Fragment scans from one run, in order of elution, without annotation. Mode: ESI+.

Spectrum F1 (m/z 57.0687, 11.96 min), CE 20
over 50%: 41.0007

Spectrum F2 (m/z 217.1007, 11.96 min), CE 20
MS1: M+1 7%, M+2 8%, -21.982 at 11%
over 50%: 41.0378	106.0634	174.0647
10 to 50%: 44.0588	55.9340	56.9416	137.0235	145.1549	165.9414	170.7910

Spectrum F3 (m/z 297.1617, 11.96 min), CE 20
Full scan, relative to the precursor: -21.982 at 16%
over 50%: 297.1610
10 to 50%: 55.0527	81.0677	90.9773	119.0845	130.9991	167.0245	244.9924	273.1356
up to 10%: 52.0263	64.9802	128.9407	149.0781	198.1432	285.3476	290.8806

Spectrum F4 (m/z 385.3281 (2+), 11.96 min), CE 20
over 50%: 41.0377	184.0693	185.0744	320.2528
10 to 50%: 144.0775	217.0286	264.2647	314.1933	351.7576	368.2896	376.2684	387.1954	753.4693
up to 10%: 42.0153	46.2939	69.5728	123.0765	425.0146

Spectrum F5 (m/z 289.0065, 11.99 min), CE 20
over 50%: 68.0471	131.0099	174.9635
10 to 50%: 105.0264	171.0415	223.9673	247.2878	257.0310

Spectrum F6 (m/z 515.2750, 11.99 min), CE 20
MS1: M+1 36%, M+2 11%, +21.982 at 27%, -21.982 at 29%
over 50%: 145.0979	184.8862	339.2433	340.2507
10 to 50%: 92.0192	112.9904	133.0823	160.9303	184.0705	206.0840	270.8359	273.0964	288.1795	308.7858	321.1007	339.2686	415.2955	454.2811

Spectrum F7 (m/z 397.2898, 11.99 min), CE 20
over 50%: 43.0538	45.0323	57.0689	69.0690	109.0766	125.0934	165.0859	184.0741
10 to 50%: 41.0386	60.0804	121.0590	122.0672	149.0567	154.1194	183.0968	185.0720	223.0607	262.2478

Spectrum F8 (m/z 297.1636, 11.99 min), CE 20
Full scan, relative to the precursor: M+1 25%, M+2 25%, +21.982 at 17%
over 50%: 297.1616
10 to 50%: 80.9489	105.0668	143.9605	185.1169	186.9305
up to 10%: 79.0453	80.9628	123.8729	128.9193	151.0497	244.7290	265.8543	288.9965

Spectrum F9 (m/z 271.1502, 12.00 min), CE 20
over 50%: 41.0418	45.0326	116.9437	128.0608	165.0876
10 to 50%: 40.2663	51.3146	51.7455	52.6905	56.0487	59.2768	67.0526	87.2286	87.8050	123.0416	182.1863	254.2516	255.0984

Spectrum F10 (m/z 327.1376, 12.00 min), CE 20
over 50%: 45.0322	117.0667	327.1368
10 to 50%: 85.0711	182.0690	219.1731	291.2262
up to 10%: 47.5904	49.7659	60.7537	61.1390	63.7596	64.8612	65.2237	67.5078	85.2335	89.6674	91.0209

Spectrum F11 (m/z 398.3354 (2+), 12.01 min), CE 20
over 50%: 41.0386	43.0536	71.0847	165.0900	169.0634	184.0719
10 to 50%: 45.0332	83.0849	86.0946	147.0776	185.0756	218.2088	263.2538	264.2645	271.1517	272.1592	310.3321	478.3153

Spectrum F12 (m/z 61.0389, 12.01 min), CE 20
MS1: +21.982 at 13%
over 50%: 59.2344

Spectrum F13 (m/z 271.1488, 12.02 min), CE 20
over 50%: 57.0694
10 to 50%: 142.9610	199.1472	212.2292	254.2461
up to 10%: 76.9604	164.9064	190.9877

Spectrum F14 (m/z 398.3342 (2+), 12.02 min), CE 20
over 50%: 45.0329	57.0685
10 to 50%: 43.0514	55.0518	57.0322	71.0845	89.0583	124.9965	134.0936	175.1464	184.0714	185.0741	189.1242	199.0185	204.0678	248.2099	259.0538	271.1518

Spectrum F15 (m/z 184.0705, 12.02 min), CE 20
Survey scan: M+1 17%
over 50%: 125.0021
10 to 50%: 52.6471	58.6432	78.8777	122.2375	167.2763	171.6919	176.0022

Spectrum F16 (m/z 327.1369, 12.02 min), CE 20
over 50%: 89.0578	327.1390
10 to 50%: 41.0390	73.0270	105.0669	220.6189	236.1002	271.2601	286.2407	309.1814
up to 10%: 51.6009	57.4993	66.1331	71.3234	83.2156	87.6872	87.7608	164.7127

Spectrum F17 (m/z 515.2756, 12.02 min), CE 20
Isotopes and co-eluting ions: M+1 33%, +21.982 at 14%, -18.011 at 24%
over 50%: 135.9932	339.2456	515.2797
10 to 50%: 123.0416	157.0992	161.1297	187.1104	220.9904	339.2789	340.2502	377.1899	402.8097	414.2957
up to 10%: 59.0579	95.0318	106.8511	130.9474	178.1397

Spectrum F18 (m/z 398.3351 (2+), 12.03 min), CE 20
over 50%: 43.0534	45.0328	184.0701
10 to 50%: 57.0694	71.0846	73.0273	85.1001	111.5119	124.9974	127.1485	161.1316	165.0890	180.1378	219.1693	247.1697	264.2655	291.2264	400.1449

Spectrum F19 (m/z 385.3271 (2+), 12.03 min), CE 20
over 50%: 41.0381	45.0320	57.0691	60.0783	115.0528	184.0696	264.2617
10 to 50%: 43.0556	46.0078	51.5197	55.9052	146.0093	175.1087	236.2316	303.0486	322.1802	368.2264	369.3871

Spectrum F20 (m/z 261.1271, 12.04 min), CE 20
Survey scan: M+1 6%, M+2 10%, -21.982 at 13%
over 50%: 261.1259
10 to 50%: 41.0381	105.0669	145.0810	162.1310
up to 10%: 148.8479	176.9209	227.1706

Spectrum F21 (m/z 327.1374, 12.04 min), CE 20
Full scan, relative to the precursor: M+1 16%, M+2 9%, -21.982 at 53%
over 50%: 45.0332	158.9945	201.9378	281.1281
10 to 50%: 61.0381	101.0614	141.0172	155.9490	233.1501	255.1828	263.9963	267.0885	327.1373
up to 10%: 113.9951	247.7626	267.2143

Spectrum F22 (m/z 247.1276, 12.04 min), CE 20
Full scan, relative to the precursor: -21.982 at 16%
over 50%: 109.1005	221.0723
10 to 50%: 45.9822	55.9546	190.0549	206.9696	207.8705

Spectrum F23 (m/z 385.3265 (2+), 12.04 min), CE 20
over 50%: 184.0695	387.2400
10 to 50%: 53.0437	58.6191	62.0047	91.0512	119.0834	144.2247	149.7082	159.5257	160.1656	161.5650	163.2957	166.6386	170.4769	205.0247	253.0673	264.2651

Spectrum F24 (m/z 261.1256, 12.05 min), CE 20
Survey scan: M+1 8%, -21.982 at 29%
over 50%: 55.9346	58.0729	119.0836	177.1608	261.1270
10 to 50%: 161.8088	190.8487	242.7904

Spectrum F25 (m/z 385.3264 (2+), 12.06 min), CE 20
over 50%: 57.0685	69.0665	184.0703
10 to 50%: 51.9379	52.2897	59.0096	68.4538	76.2121	81.6516	161.1316	172.0728	236.2404	244.0068	262.2505	264.2626	265.2677	329.2120	387.2649

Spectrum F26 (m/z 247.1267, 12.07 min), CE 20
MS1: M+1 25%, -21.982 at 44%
over 50%: 119.0868	133.0671	142.0757	185.1313
10 to 50%: 105.8656	161.0260	178.2110	198.8829	201.0387	206.1338	224.9776

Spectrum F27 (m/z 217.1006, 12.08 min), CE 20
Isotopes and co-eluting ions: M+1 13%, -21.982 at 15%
over 50%: 72.9370	100.9366	116.0617	119.0837	121.0638	217.1006
10 to 50%: 80.9260	171.1363	180.1635	210.9615

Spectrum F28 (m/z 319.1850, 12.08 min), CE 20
over 50%: 57.0687	67.0540	108.0784	158.0699	177.0886	181.0651	204.1051
10 to 50%: 40.9705	52.4648	56.6622	77.1701	122.0707	137.6534	143.8550	160.0817	165.0878	190.0913	219.1707

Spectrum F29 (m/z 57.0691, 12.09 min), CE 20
over 50%: 56.9335

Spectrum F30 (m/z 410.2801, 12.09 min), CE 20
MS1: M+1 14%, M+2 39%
over 50%: 71.0837	325.0080	410.2826
10 to 50%: 52.0263	146.0935	155.0118	182.9250	183.0398	184.0706	190.9682	198.9247	227.1252	277.1660	281.7218	291.0251	342.1202	390.7496

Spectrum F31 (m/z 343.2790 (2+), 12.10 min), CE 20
over 50%: 265.2687
10 to 50%: 43.0547	55.0552	58.0716	184.0574	184.0723	185.0726	230.2464	245.0950	256.2576	264.2691	265.8280	270.1019	447.3399
up to 10%: 52.6814	95.9010	108.6130	124.5280

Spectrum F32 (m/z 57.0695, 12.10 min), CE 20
over 50%: 46.0600

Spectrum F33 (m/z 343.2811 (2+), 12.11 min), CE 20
over 50%: 45.0564	144.0853	146.0573	174.0620	184.0722	255.1290	255.9358	264.2649
10 to 50%: 40.9604	43.7172	45.2688	59.0060	69.0142	166.0834	185.0780	264.1555	309.1627	327.1954

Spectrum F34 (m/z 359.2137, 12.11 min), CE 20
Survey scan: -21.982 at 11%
over 50%: 43.0537	137.0967	179.0137
10 to 50%: 45.0048	108.0895	119.0867	165.8993	184.0726	191.8336	209.0522	209.1529	234.2752	262.1026	302.2481	303.3147	305.9262	359.2099

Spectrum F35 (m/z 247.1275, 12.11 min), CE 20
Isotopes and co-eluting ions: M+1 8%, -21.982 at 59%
over 50%: 43.0176
10 to 50%: 45.4381	65.6280	89.1236	100.3378	101.7534	121.4464	137.6202	139.6708	147.4361	163.7459	174.7742	177.9803	215.5726

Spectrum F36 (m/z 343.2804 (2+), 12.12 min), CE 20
over 50%: 45.0349	184.0707
10 to 50%: 41.0380	43.0235	43.0763	55.0543	57.0689	69.0688	109.0981	131.0484	132.0995	169.9934	225.8599	264.2658	280.2253	299.1707
up to 10%: 51.2673	326.2993

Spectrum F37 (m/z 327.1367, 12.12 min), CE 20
over 50%: 45.0332	57.0711	67.0538	133.0838	281.1265	327.1379
10 to 50%: 68.0565	77.9671	166.0866	177.1097	269.2304	291.1288	309.1260
up to 10%: 56.3668	58.2886	65.9135	67.1467	67.3014

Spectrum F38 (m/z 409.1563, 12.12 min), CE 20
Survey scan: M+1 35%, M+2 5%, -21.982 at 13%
over 50%: 409.1580
10 to 50%: 173.1304	184.0722	264.2638	265.2686	268.9517	333.1878
up to 10%: 64.8991	94.9797	104.0205	196.7960	246.7345	286.2776	293.1675	303.9392	333.8276	347.2552	371.2434

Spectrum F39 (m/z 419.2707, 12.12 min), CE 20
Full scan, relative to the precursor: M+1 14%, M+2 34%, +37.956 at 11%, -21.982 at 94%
over 50%: 419.2735
10 to 50%: 59.9877	136.0467	155.0078	203.1749	256.1719	333.1164	359.0140
up to 10%: 42.9310	69.0037	134.9962	185.9474	214.8210	217.0289	293.1318	301.3007	314.8757	342.3853

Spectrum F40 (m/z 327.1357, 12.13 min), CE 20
over 50%: 43.0544	45.0338	55.0526	57.0689	60.9977	85.0988	172.0961	207.0601	298.8537	327.1402
10 to 50%: 42.0402	42.4402	45.8033	84.0046	85.6999	87.5460	106.0727	118.0376

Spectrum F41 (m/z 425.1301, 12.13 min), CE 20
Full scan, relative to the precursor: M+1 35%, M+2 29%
over 50%: 40.9643	73.0283	121.0862	189.0937	209.1160	252.0779	293.1711	344.1837	369.7299	425.1284
10 to 50%: 121.0625	139.9942	179.8261	202.0562	244.9847	263.7621	310.0499	316.2702

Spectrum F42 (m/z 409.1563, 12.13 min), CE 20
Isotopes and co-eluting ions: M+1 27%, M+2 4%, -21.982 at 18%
over 50%: 409.1579
10 to 50%: 60.0794	184.0728	265.2682
up to 10%: 57.0676	60.9965	185.0723	229.9607	242.8462	254.0764	263.0154	266.2678	269.9759	294.1328	346.2114	352.1609	393.2386	403.2451

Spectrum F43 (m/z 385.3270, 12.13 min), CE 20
over 50%: 105.0672	124.9969	184.0688	264.2664
10 to 50%: 53.0368	55.0526	84.0432	146.1036	250.2481	251.1604	261.1807	265.2473	265.2726	285.1511	326.1509
up to 10%: 89.0160	93.1171	313.0655

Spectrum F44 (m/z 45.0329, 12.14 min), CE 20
over 50%: 42.7602

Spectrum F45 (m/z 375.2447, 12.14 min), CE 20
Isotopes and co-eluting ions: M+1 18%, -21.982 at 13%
over 50%: 375.2448
10 to 50%: 57.0685	147.1158	172.9486	249.1007	284.8085
up to 10%: 45.0006	78.9894	101.1361	103.8538	145.8412	198.9661	209.1232	287.0706	287.3050

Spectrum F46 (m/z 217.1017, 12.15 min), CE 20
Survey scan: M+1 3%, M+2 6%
over 50%: 129.0689	139.8804	158.9687
10 to 50%: 43.0299	91.0552	92.9443	98.0835	98.1240	120.0096

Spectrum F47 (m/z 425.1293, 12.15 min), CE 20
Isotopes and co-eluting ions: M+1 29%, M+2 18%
over 50%: 40.9609	425.1299
10 to 50%: 43.0558	110.9732	122.9650	136.1083	137.0914	194.8959	206.0823	219.1229	252.1110	275.1396	282.2757	326.7608	338.1257	344.1761	417.3085
up to 10%: 288.9511

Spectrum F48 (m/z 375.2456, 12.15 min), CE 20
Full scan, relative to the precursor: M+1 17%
over 50%: 375.2444
10 to 50%: 263.1757	330.9163
up to 10%: 90.9939	106.9421	148.0019	192.0644	229.0701	249.7656	264.1554	269.7148	279.3473	297.2380	303.7802	315.2329	345.9684	368.1149

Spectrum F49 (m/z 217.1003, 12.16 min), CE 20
over 50%: 53.0377	55.0311	57.0675	72.9359	176.9841	217.0995
10 to 50%: 56.9403	124.0654	128.1246	133.0475	139.9570	154.0313	204.7776

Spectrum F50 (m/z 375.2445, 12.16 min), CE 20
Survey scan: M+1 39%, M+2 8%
over 50%: 375.2454
up to 10%: 41.0401	104.1134	116.0753	119.0852	135.1152	135.8888	136.8285	140.9516	159.1154	162.8260	179.9610	183.1413	217.0850	246.1029	255.1798	322.1829	331.2222

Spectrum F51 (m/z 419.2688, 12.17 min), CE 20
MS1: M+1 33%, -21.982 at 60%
over 50%: 419.2739
10 to 50%: 45.0324	97.0246	108.9706	126.0184	167.1400	184.0665	217.0314	243.1291	337.0346	382.2189	403.1316	409.3238	412.2836
up to 10%: 52.0354	91.0501	104.1038	277.2066

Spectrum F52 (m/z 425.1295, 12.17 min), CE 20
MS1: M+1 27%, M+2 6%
over 50%: 40.9613	425.1299
10 to 50%: 73.0261	117.0682	149.0934	168.1358	184.0710	185.0522	193.1904	195.1217	226.0914	260.0916	276.2033	327.2237	329.1737	339.2533	416.3020
up to 10%: 40.9690

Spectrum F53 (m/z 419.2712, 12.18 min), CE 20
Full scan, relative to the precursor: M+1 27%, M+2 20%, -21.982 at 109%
over 50%: 419.2672
10 to 50%: 43.0536	119.0800	181.0100	184.0665	215.1391	242.1227	243.1239	297.2006	321.8559	333.1670	339.8076	361.2142	411.2750
up to 10%: 143.9644	165.0074	178.1355	184.0150

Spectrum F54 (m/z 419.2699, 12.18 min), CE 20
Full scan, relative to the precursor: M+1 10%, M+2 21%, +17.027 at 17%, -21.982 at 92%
over 50%: 419.2720
10 to 50%: 61.0396	132.0413	147.1156	155.0086	164.9846	186.0887	225.2159
up to 10%: 279.2294	304.1913	307.3353	324.3164	383.1010	388.3362	416.2981	417.3178

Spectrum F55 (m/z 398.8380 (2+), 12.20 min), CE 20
over 50%: 45.0334	73.0270	165.0888	184.0736	264.2643
10 to 50%: 57.0699	67.0551	89.0579	121.0634	191.1745	199.0708	209.1144	249.0182	262.2479	263.1628	299.2037	318.1608	371.2607

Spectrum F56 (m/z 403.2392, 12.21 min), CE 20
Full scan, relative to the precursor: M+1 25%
over 50%: 164.0356	403.2372
10 to 50%: 121.0624	124.9984	142.9362	207.0262	256.0999	264.0347	321.1227
up to 10%: 60.9793	65.9058	81.8704	88.0555	113.9716	137.8711	183.2142	218.2207	344.1757

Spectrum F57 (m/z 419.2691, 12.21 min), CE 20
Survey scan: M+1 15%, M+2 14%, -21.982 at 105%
over 50%: 419.2662
10 to 50%: 60.0431	176.0565	217.0248	273.1063	277.0008	277.2100	299.1651	372.7671	391.0451	415.9612
up to 10%: 41.9806	56.8967	65.9390	79.9056	132.0161	207.8660	298.2718

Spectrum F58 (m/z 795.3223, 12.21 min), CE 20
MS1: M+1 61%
over 50%: 409.1541
10 to 50%: 184.0701	410.1582	411.1643
up to 10%: 113.0957	146.9789	215.1476	366.1099	411.2693	466.2310	543.4789	577.0172	606.5405	609.5505	641.8536	667.4860	776.6187

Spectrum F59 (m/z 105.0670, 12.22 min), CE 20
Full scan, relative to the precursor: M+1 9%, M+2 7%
over 50%: 53.1627	58.5301	63.8801	71.1933

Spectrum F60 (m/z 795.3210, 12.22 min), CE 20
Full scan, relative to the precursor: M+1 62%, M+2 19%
over 50%: 409.1560
10 to 50%: 184.0707	410.1636
up to 10%: 185.0766	252.8901	407.2715	409.1826	411.1611	426.1201	532.0938	568.4044	633.5583	637.3224	764.0911	787.6602

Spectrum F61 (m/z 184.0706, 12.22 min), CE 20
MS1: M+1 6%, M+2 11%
over 50%: 43.0168
10 to 50%: 69.4470	72.4962	75.9955	79.7343	109.3070	127.4495	142.6511	180.6659

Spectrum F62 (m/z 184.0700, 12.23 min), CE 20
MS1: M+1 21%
over 50%: 56.0616	147.9800
10 to 50%: 46.9766	93.1292	146.1603	170.9019

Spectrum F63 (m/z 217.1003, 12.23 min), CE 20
over 50%: 114.9842
10 to 50%: 80.4855	94.7378	94.9123	115.7504	134.7242	147.5469	163.9189	204.5482

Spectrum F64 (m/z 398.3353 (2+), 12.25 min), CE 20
over 50%: 41.0380	43.0536	43.0601	45.0338	184.0692
10 to 50%: 44.0494	62.0407	71.0844	103.4459	105.0678	107.0850	113.0224	159.0655	177.1633	199.0198	263.2478	271.1497	380.1926

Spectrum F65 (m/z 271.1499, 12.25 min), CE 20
over 50%: 55.0515	59.0625	77.0379	91.0523	93.0683	132.0896
10 to 50%: 50.0569	93.9044	112.8468	128.9443	143.1809	170.1795	239.1162

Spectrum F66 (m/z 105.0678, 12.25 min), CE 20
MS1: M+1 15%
over 50%: 52.9441	54.6804	57.4410	98.5948

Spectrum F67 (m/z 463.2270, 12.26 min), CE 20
over 50%: 67.0528	73.0282	154.0216	187.1087	205.1184	217.1178	425.8144
10 to 50%: 57.0328	116.0062	123.0047	163.0703	184.0703	224.0986	287.1085	287.1961	288.1580	288.2005	375.1375

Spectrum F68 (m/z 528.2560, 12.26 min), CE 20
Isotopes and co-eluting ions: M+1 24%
over 50%: 45.0333	355.2587	430.2937
10 to 50%: 61.0373	109.1031	119.0865	124.9987	131.0845	133.0823	145.0977	171.1136	192.1079	211.1166	215.1416	277.0139	279.2083	403.2599	464.2288

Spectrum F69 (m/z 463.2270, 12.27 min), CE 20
over 50%: 191.1050	205.1202	287.1974	288.1998
10 to 50%: 71.0131	128.0608	129.0661	141.0189	175.9962	180.0897	186.0758	197.0931	199.1091	207.1096	208.0317	218.1207	220.1424	312.2903

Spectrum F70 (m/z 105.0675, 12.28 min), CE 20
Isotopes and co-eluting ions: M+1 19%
over 50%: 64.0536	72.9117	78.5152	89.1799

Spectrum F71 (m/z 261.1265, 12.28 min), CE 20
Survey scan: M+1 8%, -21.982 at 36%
over 50%: 55.9335	86.9350	102.8660	142.0717	146.1017	159.0274	167.0813	261.1263
10 to 50%: 87.0086	94.1071	113.9716	164.0739	201.1413	230.1939

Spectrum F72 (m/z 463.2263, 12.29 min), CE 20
over 50%: 114.0256	191.1039	205.1201	287.1950	288.2005	293.0024
10 to 50%: 85.0261	93.0700	123.0072	149.0559	157.0621	163.0725	177.2600	189.0914	235.1368	341.2960	391.1840	442.1723

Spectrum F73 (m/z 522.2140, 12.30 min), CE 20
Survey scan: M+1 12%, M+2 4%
over 50%: 409.1568	410.1573
10 to 50%: 213.1196	239.2347	289.9774	323.1774	339.2851	344.1831	345.2348	348.2180	382.2040	384.2640	397.2035	411.1581
up to 10%: 108.0891	120.0861	409.1939	429.7227

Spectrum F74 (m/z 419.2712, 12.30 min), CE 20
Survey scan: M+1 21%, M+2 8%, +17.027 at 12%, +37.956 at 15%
over 50%: 419.2712
10 to 50%: 270.7846	337.0372
up to 10%: 40.9363	41.0371	43.0572	57.0310	104.0598	170.9924	198.9874	207.7980	233.1987	243.1672	275.2174	278.2672	311.1884	339.0713	344.1928

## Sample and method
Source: Homo sapiens
Mass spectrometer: Bruker TIMS tof MS
Extract: untreated raw urine
Material: urine
Sample: factor: Metabolite peak Area; chromatography: Reversed phase; Bruker Intensity Solo 1.8 C18-2 (2.1 × 100 mm 1.8 μm 90 Å); sample source: Urine
Dataset: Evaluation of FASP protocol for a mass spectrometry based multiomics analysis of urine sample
